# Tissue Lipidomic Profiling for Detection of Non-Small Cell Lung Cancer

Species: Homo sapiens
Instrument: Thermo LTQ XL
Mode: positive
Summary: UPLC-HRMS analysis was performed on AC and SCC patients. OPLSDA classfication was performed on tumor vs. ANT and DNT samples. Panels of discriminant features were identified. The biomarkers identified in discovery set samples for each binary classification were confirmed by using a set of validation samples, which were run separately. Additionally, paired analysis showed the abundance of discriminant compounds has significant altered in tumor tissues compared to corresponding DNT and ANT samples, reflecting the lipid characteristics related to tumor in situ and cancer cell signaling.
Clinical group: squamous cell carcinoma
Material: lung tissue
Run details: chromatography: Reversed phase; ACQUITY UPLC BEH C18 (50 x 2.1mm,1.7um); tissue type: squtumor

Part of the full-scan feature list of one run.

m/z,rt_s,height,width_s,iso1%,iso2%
988.8264,921,1.3e6,21,-,-
935.7876,921,1.2e6,21,-,-
755.6939,921,9.6e5,18,-,-
708.7223,921,8.4e5,16,-,-
638.5704,921,5.4e5,25,-,-
719.5730,921,5.0e5,6,-,-
806.7224,922,3.2e6,16,50,-
102.6415,922,1.6e6,6,-,-
908.7699,922,1.1e6,18,-,-
967.7130,922,8.4e5,12,-,-
849.6935,922,7.3e5,7,-,-
982.8191,923,5.1e6,11,61,22
778.7275,923,2.7e6,12,58,-
875.7110,923,1.5e6,8,62,-
1008.8346,923,1.3e6,12,57,-
993.7287,923,8.4e5,14,-,-
1076.8511,923,8.3e5,16,72,-
587.5031,923,7.9e5,20,-,-
891.6835,923,7.2e5,15,58,-
128.0707,923,5.7e5,36,-,-
110.9782,923,5.6e5,8,-,-
240.2321,923,5.1e5,20,-,-
753.7503,923,5.0e5,11,-,-
732.5985,924,7.3e6,7,42,18
1024.8313,924,7.3e6,11,78,-
956.8032,924,6.0e6,12,65,23
752.7120,924,4.2e6,11,57,17
963.8139,924,3.2e6,20,94,-
917.6986,924,3.0e6,8,63,-
943.7142,924,2.2e6,9,71,-
832.7391,924,1.7e6,18,73,-
715.5730,924,1.7e6,6,-,-
960.7990,924,1.4e6,14,-,-
977.7559,924,1.0e6,9,69,-
909.7716,924,1.0e6,15,-,-
804.7422,924,9.9e5,6,53,-
1014.8389,924,8.6e5,25,-,-
108.1990,924,8.0e5,13,-,-
952.7421,924,7.8e5,15,-,-
453.4300,924,6.4e5,6,-,-
329.3245,924,5.8e5,16,-,-
747.5727,924,5.2e5,7,-,-
901.7234,926,5.2e6,7,59,-
927.7391,926,4.4e6,8,41,14
102.5304,926,3.9e6,16,-,-
937.7994,926,3.6e6,19,-,-
930.7877,926,3.1e6,9,45,-
102.6419,926,2.5e6,13,-,-
726.6965,926,2.0e6,8,45,-
105.4209,926,1.9e6,8,-,-
664.6030,926,1.3e6,8,-,-
105.5323,926,1.2e6,9,-,-
757.6680,926,6.9e5,7,-,-
652.5383,926,6.6e5,19,-,-
1040.8553,926,6.3e5,29,-,-
708.6949,926,5.5e5,11,-,-
1050.8449,927,2.7e6,14,73,-
934.7852,927,2.0e6,15,-,-
799.6777,927,1.1e6,7,-,-
1144.3670,927,8.8e5,7,-,-
628.3746,927,8.0e5,76,-,-
830.7947,927,7.3e5,15,-,-
968.7680,927,7.0e5,11,-,-
1049.8984,927,6.4e5,11,65,-
804.7795,928,6.1e6,8,61,20
786.7690,928,1.9e6,7,72,-
825.6934,928,1.3e6,14,63,-
867.6830,928,9.8e5,11,-,-
1142.3680,928,8.0e5,8,84,-
1041.8600,928,7.8e5,16,-,-
102.5284,928,7.1e5,19,-,-
251.2005,928,6.0e5,18,-,-
862.8312,928,6.0e5,5,-,-
615.5341,928,5.9e5,6,-,-
521.4566,928,4.9e5,9,-,-
102.0917,929,5.8e6,18,-,-
851.7090,929,1.9e6,15,69,24
547.4718,929,1.5e6,25,-,-
108.3114,929,1.2e6,12,-,-
1075.9129,929,8.3e5,9,-,-
111.2020,929,5.8e5,11,-,-
163.0600,929,5.6e5,56,-,-
761.5882,929,5.4e5,23,-,-
893.6991,930,2.0e6,16,62,-
695.5732,930,1.0e6,14,-,-
108.4229,930,8.5e5,8,-,-
1023.8819,930,7.8e5,9,-,-
124.0871,930,6.8e5,27,-,-
167.0128,930,5.3e5,27,-,-
673.5914,931,1.6e6,6,38,-
711.5474,931,8.0e5,6,-,-
736.5434,931,6.7e5,15,-,-
760.7525,931,5.7e5,8,-,-
1026.8421,933,5.8e6,21,76,-
884.7706,933,3.7e6,19,58,-
105.4210,933,2.8e6,13,-,-
105.5325,933,1.9e6,13,-,-
989.8292,933,1.8e6,23,-,-
910.7850,934,4.6e6,16,56,-
102.7543,934,2.5e6,5,-,-
634.5401,934,1.5e6,56,-,-
995.7446,934,8.6e5,19,-,-
645.5442,934,5.8e5,32,-,-
878.7281,935,2.7e6,19,-,-
728.6579,935,2.6e6,9,47,-
102.8656,935,2.3e6,7,-,-
990.8411,935,2.2e6,20,-,-
969.7295,935,1.4e6,20,61,-
1042.8708,935,6.9e5,13,-,-
412.3783,935,5.6e5,37,-,-
1052.8595,936,4.7e6,9,71,58
782.7222,936,4.0e6,14,59,21
936.7998,936,2.5e6,23,-,-
742.6464,936,1.8e6,13,58,-
108.3116,936,1.5e6,11,-,-
1015.8440,936,1.2e6,19,80,-
1078.8663,936,1.0e6,20,84,-
905.7810,936,7.6e5,6,-,-
116.0709,936,6.0e5,46,-,-
619.5286,936,5.7e5,16,-,-
592.3719,936,5.7e5,11,-,-
111.3133,936,5.0e5,9,-,-
102.0918,937,6.2e6,13,10,-
991.8447,937,2.6e6,12,82,-
953.7555,937,2.4e6,21,64,-
979.7718,937,1.7e6,11,63,-
589.5192,937,8.8e5,5,-,-
764.5724,937,7.1e5,12,-,-
407.3326,937,6.5e5,9,-,-
244.1907,937,5.2e5,6,-,-
1006.7891,937,5.1e5,5,-,-
329.3243,937,5.1e5,12,-,-
432.2385,937,5.1e5,7,-,-
195.1228,937,4.9e5,8,-,-
1005.7864,937,4.9e5,14,-,-
860.7694,939,7.7e6,11,59,-
105.7564,939,1.9e6,6,-,-
1017.8597,939,9.4e5,25,-,-
907.7755,939,8.8e5,8,-,-
186.1488,939,5.9e5,49,-,-
428.3848,939,5.8e5,9,-,-
327.0781,939,5.1e5,8,-,-
834.7537,940,7.3e6,12,62,-
886.7853,940,6.8e6,18,63,-
945.7296,940,2.9e6,15,72,-
971.7444,940,1.3e6,19,82,-
615.5343,940,1.1e6,9,44,-
721.5889,940,1.1e6,7,-,-
722.5922,940,1.0e6,5,-,-
105.8677,940,6.5e5,5,-,-
389.3968,940,6.0e5,14,-,-
929.7556,941,6.9e6,12,66,-
102.7544,941,5.7e6,13,-,-
939.8142,941,5.6e6,19,-,-
808.7380,941,5.6e6,14,70,-
913.8006,941,4.4e6,29,-,-
877.7249,941,4.3e6,18,-,-
965.8280,941,4.1e6,18,83,-
102.8659,941,4.0e6,12,-,-
919.7143,941,3.7e6,12,57,-
955.7701,941,3.5e6,18,58,-
105.6450,941,2.9e6,18,-,-
984.8345,941,2.0e6,13,64,-
102.9773,941,1.3e6,11,-,-
881.7602,941,6.7e5,12,-,-
170.1175,941,5.5e5,15,-,-
162.1487,941,5.4e5,9,-,-
494.3296,941,5.2e5,25,-,-
1010.8510,942,1.8e6,12,57,-
906.7913,942,1.8e6,9,68,-
135.1168,942,1.5e6,13,-,-
671.5732,942,1.4e6,6,-,-
102.7523,942,1.2e6,14,-,-
806.7583,942,8.9e5,9,-,-
131.0855,942,8.1e5,19,-,-
145.1011,942,7.8e5,20,-,-
765.6424,942,7.7e5,34,-,-
259.2418,942,7.6e5,13,-,-
736.7533,942,6.9e5,5,-,-
233.2263,942,6.8e5,13,-,-
144.1383,942,6.0e5,8,-,-
312.3624,942,5.4e5,49,-,-
161.1323,943,2.3e6,13,-,-
386.3777,943,2.2e6,11,-,-
147.1167,943,2.1e6,15,-,-
1017.9358,943,1.8e6,7,85,-
880.7783,943,1.5e6,8,-,-
108.5353,943,1.4e6,11,-,-
149.1325,943,1.2e6,18,-,-
215.1793,943,8.6e5,11,-,-
780.7434,943,7.8e5,15,-,-
219.2107,943,6.9e5,6,-,-
217.1950,943,6.5e5,19,-,-
201.1637,943,5.8e5,12,-,-
247.2420,943,5.6e5,7,-,-
163.1481,943,5.2e5,12,-,-
243.2107,944,1.4e6,14,-,-
287.2731,944,9.4e5,7,-,-
108.6466,944,9.1e5,8,-,-
675.6078,944,7.1e5,7,-,-
189.1637,944,6.7e5,23,-,-
109.1015,944,6.2e5,9,-,-
1106.8946,944,6.1e5,9,-,-
100.0874,946,4.8e6,6,-,-
549.4873,946,3.8e6,14,41,-
100.1988,946,3.0e6,5,-,-
827.7092,946,2.2e6,15,49,-
981.7872,946,1.9e6,16,-,-
523.4719,946,1.6e6,13,-,-
1077.9296,946,1.4e6,9,66,-
801.6917,946,1.1e6,12,-,-
832.8107,946,1.0e6,7,-,-
524.4753,946,9.6e5,11,-,-
843.6835,946,7.9e5,12,72,-
1029.8610,947,3.7e6,25,-,-
1051.9133,947,1.5e6,11,49,-
697.5887,947,1.4e6,9,61,-
857.7584,947,1.3e6,8,-,-
100.3102,947,1.2e6,7,-,-
666.4628,947,8.5e5,63,-,-
997.7597,947,7.2e5,20,-,-
853.7243,948,6.8e6,12,59,-
895.7145,948,5.3e6,12,50,-
938.8156,948,3.4e6,26,-,-
958.8208,948,1.5e6,12,54,-
103.0894,948,1.5e6,6,-,-
100.0852,948,1.2e6,7,32,-
257.2262,948,9.9e5,16,-,-
218.6933,948,7.8e5,9,-,-
111.4260,948,7.0e5,10,-,-
100.0878,949,7.8e6,14,-,-
915.8146,949,7.0e6,17,-,-
100.1992,949,4.9e6,14,-,-
869.6984,949,2.0e6,12,70,-
723.6043,949,1.6e6,8,53,-
343.2955,949,1.3e6,45,-,-
932.8059,949,1.2e6,15,82,-
108.6469,949,9.0e5,9,-,-
1018.8712,949,8.8e5,27,-,-
982.7885,949,8.3e5,19,-,-
222.1335,949,7.7e5,14,-,-
780.6344,949,5.4e5,21,-,-
118.1229,949,5.2e5,25,-,-
215.1642,949,5.1e5,20,-,-
912.8001,950,5.5e6,20,-,-
921.7293,950,4.2e6,15,57,-
175.1480,950,1.5e6,15,-,-
108.5355,950,1.4e6,10,-,-
635.5438,950,7.7e5,46,-,-
998.7648,950,7.6e5,8,-,-
1007.8029,950,7.5e5,15,75,-
103.2002,950,6.9e5,10,-,-
144.0807,950,6.5e5,20,-,-
225.1970,950,5.3e5,14,-,-
102.9781,951,5.7e6,7,-,-
665.4597,951,3.6e6,80,-,-
1055.8740,951,1.5e6,23,-,-
1080.8834,951,1.1e6,27,79,-
883.7738,951,1.0e6,9,-,-
105.9790,951,1.0e6,10,-,-
628.6024,951,7.0e5,14,-,-
640.5871,951,6.9e5,14,-,-
130.0863,951,6.0e5,32,-,-
298.3466,951,5.1e5,10,-,-
744.6642,953,5.5e6,7,58,20
1028.8566,953,4.9e6,27,-,-
105.8686,953,3.5e6,6,-,-
563.5028,953,6.4e5,12,-,-
722.5063,953,6.1e5,13,-,-
968.8573,954,5.4e6,12,-,-
941.8297,954,5.2e6,19,85,-
103.0898,954,4.5e6,12,-,-
947.7451,954,4.3e6,13,54,-
653.5504,954,1.0e6,12,-,-
106.0912,954,8.2e5,7,-,-
589.5185,954,7.8e5,14,-,-
794.5629,954,6.3e5,10,-,-
422.3028,954,6.2e5,13,-,-
810.7535,955,7.0e6,12,56,18
105.9804,955,2.7e6,9,-,-
108.7593,955,1.2e6,6,-,-
960.8356,955,1.1e6,20,-,-
108.8705,955,8.9e5,6,-,-
999.7736,955,8.0e5,16,-,-
389.3969,955,6.6e5,24,-,-
518.4931,955,5.8e5,15,-,-
121.1271,955,5.6e5,12,-,-
957.7866,956,5.4e6,12,53,-
994.8760,956,3.2e6,9,77,-
973.7596,956,2.5e6,12,61,-
983.8030,956,2.0e6,12,52,-
1108.9083,956,1.1e6,7,55,-
748.5419,956,6.4e5,6,-,-
770.6805,956,6.3e5,10,-,-
344.2277,956,5.1e5,6,-,-
967.8445,957,5.4e6,13,-,-
908.8067,957,4.2e6,7,56,-
1056.8816,957,3.1e6,12,58,-
934.8211,957,2.3e6,12,76,-
1020.8892,957,1.4e6,8,72,-
1082.8947,957,1.3e6,14,85,-
356.3158,957,5.3e5,8,-,-
1044.8841,957,5.1e5,10,-,-
610.1839,957,5.1e5,14,-,-
914.8156,958,7.4e6,12,-,-
629.5499,958,6.7e6,22,45,-
1030.8705,958,6.3e6,16,70,-
993.8598,958,3.2e6,9,-,-
1019.8729,958,1.4e6,15,-,-
108.8710,958,1.0e6,6,-,-
1012.8643,958,7.0e5,8,-,-
867.7394,958,6.4e5,7,-,-
722.5291,958,6.3e5,13,-,-
651.5350,958,6.0e5,8,-,-
736.5419,958,5.9e5,8,-,-
764.5729,958,5.8e5,12,-,-
1000.7797,958,5.7e5,8,-,-
882.7916,960,4.6e6,7,65,-
940.8312,960,4.6e6,20,-,-
102.9761,960,1.2e6,13,-,-
1009.8167,960,8.5e5,12,-,-
350.3417,960,7.3e5,68,-,-
100.3112,961,3.9e6,5,-,-
100.4220,961,2.4e6,9,-,-
856.7760,961,1.4e6,7,-,-
857.7810,961,1.3e6,7,-,-
100.5332,961,7.6e5,10,-,-
961.8401,961,7.4e5,16,-,-
570.3579,961,6.1e5,9,-,-
544.3399,962,2.8e6,9,36,-
526.2925,962,1.7e6,9,38,-
886.8576,962,1.4e6,10,-,-
723.5091,962,1.0e6,37,-,-
1079.9438,962,7.0e5,8,-,-
111.6499,962,5.3e5,8,-,-
897.7299,963,6.3e6,12,59,-
386.3778,963,3.6e6,8,30,-
871.7142,963,3.4e6,10,55,30
161.1323,963,3.2e6,9,-,-
103.3135,963,1.8e6,6,-,-
243.2106,963,1.6e6,9,-,-
203.1794,963,1.1e6,10,-,-
259.2419,963,1.0e6,8,-,-
131.0856,963,7.6e5,8,-,-
392.2877,963,7.5e5,12,-,-
145.1011,963,7.5e5,14,-,-
219.1973,963,7.5e5,9,-,-
219.2106,963,7.4e5,8,-,-
240.2320,963,6.4e5,17,-,-
655.5657,963,5.9e5,22,-,-
225.7010,963,5.1e5,7,-,-
100.3117,964,7.7e6,9,-,-
694.6491,964,7.5e6,7,49,14
100.4232,964,5.0e6,9,-,-
1019.9504,964,4.4e6,7,74,21
923.7445,964,4.2e6,14,67,-
147.1167,964,3.3e6,8,-,-
135.1168,964,2.1e6,12,-,-
100.5347,964,1.7e6,9,-,-
189.1636,964,1.3e6,8,-,-
287.2731,964,1.2e6,8,-,-
133.1012,964,1.2e6,12,-,-
673.5892,964,1.2e6,8,-,-
233.2263,964,9.9e5,9,-,-
217.1950,964,8.7e5,6,-,-
201.1637,964,7.3e5,12,-,-
119.0857,964,7.3e5,41,-,-
284.1339,964,7.2e5,12,-,-
121.1013,964,6.7e5,10,-,-
100.8621,964,5.7e5,7,-,-
163.1480,964,5.4e5,14,-,-
419.3156,964,5.2e5,21,-,-
829.7248,965,8.1e6,14,49,17
666.6177,965,3.6e6,12,56,-
175.1480,965,2.3e6,9,-,-
149.1324,965,1.6e6,12,-,-
215.1794,965,1.0e6,8,-,-
912.8726,965,8.4e5,14,-,-
229.1948,965,7.7e5,6,-,-
636.5552,965,7.4e5,72,-,-
884.7653,965,6.5e5,8,-,-
247.2419,965,6.5e5,7,-,-
109.1015,965,5.6e5,10,-,-
720.6643,966,7.2e6,7,59,19
944.8611,966,3.8e6,32,-,-
681.4830,966,3.7e6,80,-,-
884.8058,966,3.4e6,15,61,-
103.2022,966,3.3e6,7,-,-
845.6985,966,3.0e6,12,47,18
858.7901,966,1.6e6,13,72,-
257.2261,966,1.1e6,8,-,-
591.5343,966,1.1e6,20,-,-
902.9089,966,1.1e6,12,-,-
750.5428,966,1.0e6,13,-,-
159.1168,966,7.5e5,14,-,-
520.3399,966,6.0e5,10,-,-
368.3522,966,5.2e5,34,-,-
943.8456,968,5.4e6,22,-,-
934.7874,968,3.7e6,16,-,-
503.2957,968,2.0e6,9,-,-
